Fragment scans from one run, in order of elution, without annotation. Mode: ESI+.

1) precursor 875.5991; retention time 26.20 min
504.1980 5
531.5707 6
576.4371 9
591.2085 6
602.7848 6
603.6882 6
631.4924 8
685.3538 7
688.6198 8
689.6649 18
690.6542 100
744.5593 7
757.6493 9
761.5477 9
774.6495 6
777.6765 6
788.5815 16
789.4727 9
790.3088 7
794.5663 6
799.5828 6
815.6907 19
817.6556 61
830.9150 6
839.5494 15
846.2462 6
857.5740 44
858.7744 10

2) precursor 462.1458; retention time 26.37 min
341.1176 3
399.1110 6
402.3844 3
417.1923 5
443.3692 7
444.4565 19
445.1215 100

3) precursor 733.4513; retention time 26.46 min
183.9619 100
184.9090 23
193.0824 3
283.2523 2
311.1978 2
369.1283 3
385.3062 2
407.1279 3
425.2969 3
451.2294 2
545.2744 2
548.1667 4
549.4387 2
576.3691 3
603.4580 5
604.3549 2
635.6266 4
646.6157 2
653.2279 3
670.4241 4
673.5304 7
675.4962 8
676.4374 3
687.4771 2
697.5656 5
698.4559 10
715.5780 21
716.6027 14

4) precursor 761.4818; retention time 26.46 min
124.9996 3
135.0804 4
149.0446 2
151.0751 11
184.0730 100
185.0767 12
191.1427 35
207.1374 10

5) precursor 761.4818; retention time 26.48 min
184.0328 10
185.0451 2
207.0930 10
281.1021 3
283.1190 2
410.1967 9
505.1884 2
506.2455 2
508.3546 2
547.6954 3
548.3366 7
576.6031 8
604.4204 3
642.4586 6
660.3865 11
698.4337 80
716.4669 100
743.5557 5
744.4380 2

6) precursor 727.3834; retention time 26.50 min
369.2279 9
370.2651 12
547.4885 2
598.3793 2
607.7337 4
629.6501 25
653.3835 14
654.3934 100
664.5889 2
667.6672 6
669.3660 76
683.6263 4
709.4392 9
710.7288 3

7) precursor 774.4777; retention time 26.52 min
184.0776 21
272.1866 6
339.3731 15
390.2955 7
469.3448 5
579.7046 4
589.5302 46
615.5870 7
633.6572 13
644.5009 9
674.5570 5
675.7820 5
676.6653 10
677.5770 4
687.4802 6
693.9810 5
698.8190 5
707.8732 5
711.7175 9
713.3878 4
714.5435 9
715.7223 10
716.4141 9
729.6300 16
730.5325 5
731.4132 5
756.5393 100
757.4371 19

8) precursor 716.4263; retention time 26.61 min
191.0665 4
207.1479 22
397.2167 6
410.1816 34
452.3260 6
466.3832 3
503.3019 3
508.3356 3
531.4680 7
548.0452 27
575.4990 17
604.4265 4
609.3286 9
618.6281 4
635.3457 5
642.5796 4
653.3754 6
654.2628 3
655.4763 4
656.6151 3
657.6744 5
658.3862 4
660.4724 12
669.2218 3
670.4341 15
671.3580 100
698.5475 20
699.6273 17

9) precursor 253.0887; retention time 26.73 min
59.0908 29
100.1333 2
151.1203 4
153.1719 2
161.1257 2
163.1427 2
165.1441 3
169.0251 4
175.1894 3
177.1639 8
179.0533 8
193.0707 14
195.0516 42
197.1445 13
207.1602 6
208.1173 3
210.9969 71
217.2615 26
225.0586 2
235.1147 100
236.0519 3

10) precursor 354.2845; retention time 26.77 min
103.0598 100
163.1139 2
175.0390 73
266.9665 23
309.1660 6
336.3309 12
337.2081 37

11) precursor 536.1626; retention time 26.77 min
147.0655 7
149.0447 72
167.0553 12
221.0839 14
223.0631 8
225.0425 7
239.0944 5
281.0509 87
283.0300 2
299.0615 100
326.9655 10
341.0177 9
344.9758 34
355.0681 3
359.0278 13
415.0366 19

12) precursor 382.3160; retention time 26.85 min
94.1278 3
95.0858 4
97.1014 4
103.0754 100
109.1021 4
119.0710 5
159.9327 4
195.0297 4

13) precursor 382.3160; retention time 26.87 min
103.0641 100
175.0549 47
238.1707 2
294.2364 3
319.1470 4
337.2718 26
346.2245 4
347.2246 3
364.2546 26
365.1495 11

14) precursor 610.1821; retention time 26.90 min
149.0446 14
167.0553 3
221.0838 28
225.0422 2
239.0942 12
266.9988 5
281.0508 14
285.0092 29
299.0612 19
344.9754 5
355.0691 100
400.9836 12
415.0363 8
418.9955 6

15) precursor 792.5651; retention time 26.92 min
91.8755 5
118.9320 5
121.1015 5
124.9376 10
128.1654 5
157.0539 5
180.1791 5
184.0729 100
185.0779 12
259.3192 5
269.7524 6
311.7044 5
313.3829 6
341.2790 5
346.2937 5
465.2353 24
509.2026 30
607.5612 9
642.9843 5
649.5378 5
667.9566 6

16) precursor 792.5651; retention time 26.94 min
605.5885 12
606.6134 19
607.6110 100
651.5634 7
732.5735 2
756.6780 3
774.6570 13
775.5824 3

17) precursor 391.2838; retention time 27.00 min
113.0760 36
148.9504 99
166.9945 23
260.9741 20
279.1057 100
373.3581 6

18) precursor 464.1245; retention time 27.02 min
109.1167 3
113.0825 5
123.1121 3
157.0240 2
171.0698 4
213.2071 2
310.2533 3
334.2246 4
349.0705 3
379.0285 3
383.1650 2
385.3023 2
387.7665 4
400.4200 3
401.3389 8
403.3755 9
404.3541 7
404.9828 5
406.1721 4
418.3778 3
419.3532 37
427.4220 4
428.4326 3
429.1154 4
433.5036 2
445.4050 43
446.3613 70
447.1033 100

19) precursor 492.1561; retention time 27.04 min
141.0639 4
404.2930 2
429.1868 3
434.7134 3
447.3246 100
473.4681 3
474.3819 16
475.3403 2

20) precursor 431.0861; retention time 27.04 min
98.9841 53
149.0447 28
150.0432 3
151.0413 9
167.0550 6
208.9527 22
210.9498 10
225.0420 3
227.0397 2
311.2938 13
312.2977 3
318.9206 2
320.9184 4
326.9828 4
341.0175 13
342.0180 15
343.0150 74
359.0279 20
360.0287 21
361.0255 100
431.0864 24

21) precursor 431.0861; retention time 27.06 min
208.9182 2
237.0082 3
311.2917 8
312.3025 2
318.9099 9
320.8662 18
340.9793 17
341.9567 15
342.9972 100
343.8824 3
361.0725 3
413.3511 3
414.9381 10

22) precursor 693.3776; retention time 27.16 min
184.0453 15
195.1842 11
283.2424 10
436.4888 9
437.3751 23
503.3342 15
504.4008 12
505.4378 9
508.4381 23
550.5856 53
562.4527 19
577.5496 12
579.0801 19
589.5692 17
606.3622 10
608.4260 11
617.4879 10
629.7821 13
630.5437 25
633.5283 34
635.3704 17
647.5494 14
648.3195 13
661.8051 10
674.9692 31
675.6379 100
676.4281 42
684.4384 9

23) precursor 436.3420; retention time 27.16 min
97.0642 6
98.9841 73
100.1120 100
106.8677 6
149.0230 11
169.2179 7
183.0822 6
197.0455 6
210.9503 11
237.0789 16
238.0787 8
239.0751 22
251.0456 12
294.7730 5
330.7089 6
347.9366 6
372.9099 5
396.3323 6
396.7550 5
436.3461 14

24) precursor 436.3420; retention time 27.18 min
239.1371 3
322.9525 3
324.9575 3
387.1600 18
391.2606 100
391.9251 3
418.2562 15
419.2263 8

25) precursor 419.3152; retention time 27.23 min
85.0939 16
127.0508 59
148.9109 19
195.0344 3
197.1954 4
203.0602 3
205.1253 3
261.1149 3
265.2504 15
275.0156 100
293.2031 44
307.2601 4
331.2567 5
334.9974 3
337.2925 3
338.1740 4
356.3325 7
359.2339 5
360.9280 9
363.2845 9
374.3013 8
375.2680 3
377.1693 5
381.2141 3
383.2908 9
401.2227 35
402.2679 9
403.0459 10

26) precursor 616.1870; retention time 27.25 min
229.1627 14
275.1343 10
359.1730 9
366.3204 10
395.3501 8
422.6960 15
441.3764 8
474.3565 8
486.4304 13
493.2613 14
513.4412 11
518.5521 9
535.3912 14
539.3467 8
540.5640 11
542.3761 13
553.3989 31
556.2586 27
557.3734 21
558.4305 9
571.5356 12
581.3063 12
584.6532 8
597.7822 37
598.5076 93
599.3839 100
607.2693 50
607.9507 17

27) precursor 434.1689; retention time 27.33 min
237.0295 28
322.7266 3
385.0840 100
415.4283 2
416.9672 34

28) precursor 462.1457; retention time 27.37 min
381.4103 3
399.3123 13
402.3974 2
417.3695 12
443.5286 6
444.4721 11
445.1572 100
445.9338 5

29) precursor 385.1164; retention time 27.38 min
103.0752 4
149.0447 15
163.0603 100
167.0551 3
181.0709 25
237.0792 5
281.0509 19
297.0463 4
299.0616 23
324.3260 31

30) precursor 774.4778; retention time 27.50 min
184.0915 9
339.4062 4
371.2263 5
390.3210 5
436.3291 4
496.4527 11
534.3710 5
540.3295 3
547.4261 3
548.2896 4
589.5808 45
600.5840 3
615.5609 4
631.6954 4
633.6728 9
674.5443 22
676.6895 15
689.2733 4
713.1124 5
714.8311 5
715.5127 3
716.5236 5
729.4844 5
731.6526 3
738.5649 7
755.6355 5
756.5903 100
757.7316 8

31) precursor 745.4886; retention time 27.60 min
163.0281 3
183.9576 3
191.0440 53
269.1346 2
325.1810 5
410.1368 32
466.3031 2
508.2581 9
531.3812 4
532.2889 27
555.3365 3
588.2438 28
604.5562 4
642.4772 3
644.3126 100
647.5947 3
699.7313 12
700.4076 82
701.4031 3
727.5387 6
728.4534 3

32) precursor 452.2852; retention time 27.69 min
184.0269 2
261.1140 2
279.1390 3
364.1504 3
378.1568 3
389.2606 9
392.3336 7
394.2196 5
396.2834 2
407.2231 100
408.1344 5
416.3260 6
434.3872 30
435.3281 20

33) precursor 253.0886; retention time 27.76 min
59.0740 27
109.1102 3
111.1458 3
113.0265 4
123.0681 5
135.0528 2
137.0793 4
141.1402 3
143.1035 3
147.1145 5
153.1672 4
165.0590 5
168.9934 5
175.2276 6
177.0766 8
193.1525 18
194.9289 62
197.1381 7
207.1821 13
210.1893 3
211.0051 89
211.8309 2
217.1403 23
225.1181 5
235.1070 100
235.9187 6

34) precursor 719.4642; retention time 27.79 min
95.8976 5
98.0264 5
123.9609 4
127.8630 5
149.0966 6
181.0535 5
184.0730 100
185.0758 8
191.1433 12
192.1458 7
203.2597 4
241.3046 5
241.9495 6
245.1772 5
274.9441 6
374.7461 5
441.5165 7
613.1415 5
719.4556 20

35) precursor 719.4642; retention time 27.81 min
184.0685 4
191.1592 3
532.9952 4
534.2341 7
578.6027 3
589.3544 2
590.4413 3
621.6428 5
645.3809 9
646.4609 19
659.5188 3
701.6316 26
702.4298 100

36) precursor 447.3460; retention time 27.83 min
141.0675 65
149.0053 4
289.0948 100
307.2775 39
365.1123 3
384.3267 6
387.3552 3
391.4219 3
401.7060 4
402.3486 3
405.2851 4
411.3051 4
429.3771 15
431.1040 88
431.8078 3

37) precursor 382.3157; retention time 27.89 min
103.0293 100
175.0606 61
295.1092 2
319.0859 5
322.2552 3
324.0551 2
325.0396 2
326.2602 3
337.1673 29
340.2687 3
346.2205 4
347.4182 4
364.3180 27
365.3187 11

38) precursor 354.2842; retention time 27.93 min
103.0460 100
175.0323 67
266.9383 20
309.1533 3
336.3468 10
337.2114 35

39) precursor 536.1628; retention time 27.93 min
147.0653 5
149.0446 66
167.0550 15
221.0838 13
223.0631 8
225.0425 9
239.0943 6
281.0507 81
299.0613 100
326.9655 11
341.0172 9
344.9756 33
355.0705 2
359.0278 14
415.0358 18

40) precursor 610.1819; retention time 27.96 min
149.0446 16
167.0551 3
221.0838 28
225.0424 3
239.0945 13
266.9989 5
281.0508 17
285.0092 30
299.0615 20
311.2940 20
344.9747 4
355.0693 100
400.9836 12
415.0357 9
418.9943 7

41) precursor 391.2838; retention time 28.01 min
71.0981 14
113.0652 34
148.9816 100
166.9715 20
261.2186 19
279.1297 100
279.8126 2
346.1243 3
373.3221 12
374.3832 3

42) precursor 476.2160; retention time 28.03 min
181.1726 5
232.1761 4
299.1611 6
326.9091 18
328.2256 4
335.9583 8
341.2216 7
346.2542 12
355.1964 15
363.3306 8
369.1458 5
371.1044 100
376.0942 6
389.1649 7
395.2121 6
402.4017 9
413.2661 23
415.3669 4
416.2489 17
417.2222 7
418.3520 4
420.3229 29
430.5049 9
431.2359 28
433.3182 5
443.1611 5
458.2789 41
459.3403 68

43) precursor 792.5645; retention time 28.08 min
95.0856 3
105.8490 2
121.1013 3
124.9379 3
171.2179 3
184.0730 100
185.0765 17
186.0773 5
191.1427 8
221.2128 3
230.2341 3
277.2262 2
314.8839 3
345.2203 3
465.2335 12
474.7737 2
475.1977 3
509.2032 13
607.5510 5

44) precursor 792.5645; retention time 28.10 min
184.0447 3
605.6000 13
606.6333 17
607.5898 100
651.5980 7
699.5698 3
716.4746 5
745.5537 2
774.5726 27

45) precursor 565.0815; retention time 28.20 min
245.1858 3
253.2218 3
263.2503 3
355.3051 4
358.1496 16
363.3813 3
371.0354 100
372.0092 3
383.2182 3
399.1048 4
400.4135 5
418.1751 3
447.4358 3
458.8490 4
460.0270 33
463.3946 6
491.3748 6
498.5300 3
505.2423 11
507.4470 3
509.3025 8
520.4874 7
521.3027 3
524.4374 3
529.2764 7
546.5706 17
547.5067 25
548.4701 8

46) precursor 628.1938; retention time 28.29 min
207.0400 7
222.9669 39
241.0687 3
341.3366 20
342.2976 6
355.0807 16
371.0145 100
389.1221 6
429.1867 2
445.0778 32
547.3723 3
583.5607 2
593.0473 31
610.4510 9
611.1711 8

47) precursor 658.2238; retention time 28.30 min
207.0273 8
208.0304 2
209.0425 6
223.0682 30
224.0715 11
225.0056 15
281.0534 2
283.1457 3
297.1113 6
299.1053 4
355.0824 24
356.1272 13
357.0857 31
358.0613 2
371.0823 61
372.1267 41
373.1010 100
373.8997 2
391.1581 4
430.2723 3
431.2226 5
445.1627 12
446.2041 14
447.1474 52
459.4025 2
579.2838 3
593.3914 3
595.1391 49

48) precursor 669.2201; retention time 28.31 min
209.2033 17
253.2263 26
312.2543 18
454.4660 19
464.4059 21
484.4603 87
520.2621 20
535.2772 28
539.3317 22
545.7739 30
549.7358 26
570.5990 37
571.5829 73
582.3799 18
587.5547 36
588.5477 21
593.5027 25
605.3998 28
606.5732 26
609.2263 28
611.3625 63
613.3701 51
624.5734 39
633.5004 24
639.3813 17
650.5308 25
651.5630 100
652.6968 34

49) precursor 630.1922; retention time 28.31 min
206.9261 6
209.0946 3
222.9818 33
224.0829 11
225.0267 22
241.1167 6
299.1059 4
341.2562 3
342.3723 10
345.3369 4
355.0886 10
356.1520 4
357.1019 13
371.0421 49
372.0573 29
373.0418 100
389.1022 5
390.1329 5
391.0633 3
444.9940 11
446.1691 15
447.1060 38
447.9982 6
570.5713 4
593.1312 4
595.0986 73
612.4011 12
613.1447 22

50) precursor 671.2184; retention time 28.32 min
282.9302 20
409.3315 31
414.2921 33
415.3604 34
457.2989 53
465.2581 47
477.2455 26
486.4883 24
496.5267 22
506.2446 32
523.6238 31
524.4259 23
541.5452 22
545.6441 29
551.4999 46
559.4814 24
565.6439 21
573.5411 99
591.4325 32
597.3291 35
608.5820 100
610.4606 31
611.5452 41
613.3408 21
626.3997 25
652.7410 51
653.5841 77
654.4201 40

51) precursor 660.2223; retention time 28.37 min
206.9630 7
209.0800 7
222.9652 18
223.9735 13
224.9702 27
226.1084 6
226.9835 3
299.1324 3
355.1486 5
356.1086 9
357.0440 43
358.0685 14
359.0569 21
371.0990 16
372.0692 29
373.0740 100
374.0989 52
375.0529 75
391.1126 4
431.1206 4
433.1629 3
446.1552 10
447.1690 31
448.1122 23
449.1127 41
581.1767 3
596.2283 5
597.1565 47

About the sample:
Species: Mus musculus
Acquired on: LTQ Orbitrap Velos Pro
Preparation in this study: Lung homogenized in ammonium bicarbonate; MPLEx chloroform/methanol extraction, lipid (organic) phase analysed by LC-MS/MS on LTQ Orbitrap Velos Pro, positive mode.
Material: lung
Time: 2 days
Method: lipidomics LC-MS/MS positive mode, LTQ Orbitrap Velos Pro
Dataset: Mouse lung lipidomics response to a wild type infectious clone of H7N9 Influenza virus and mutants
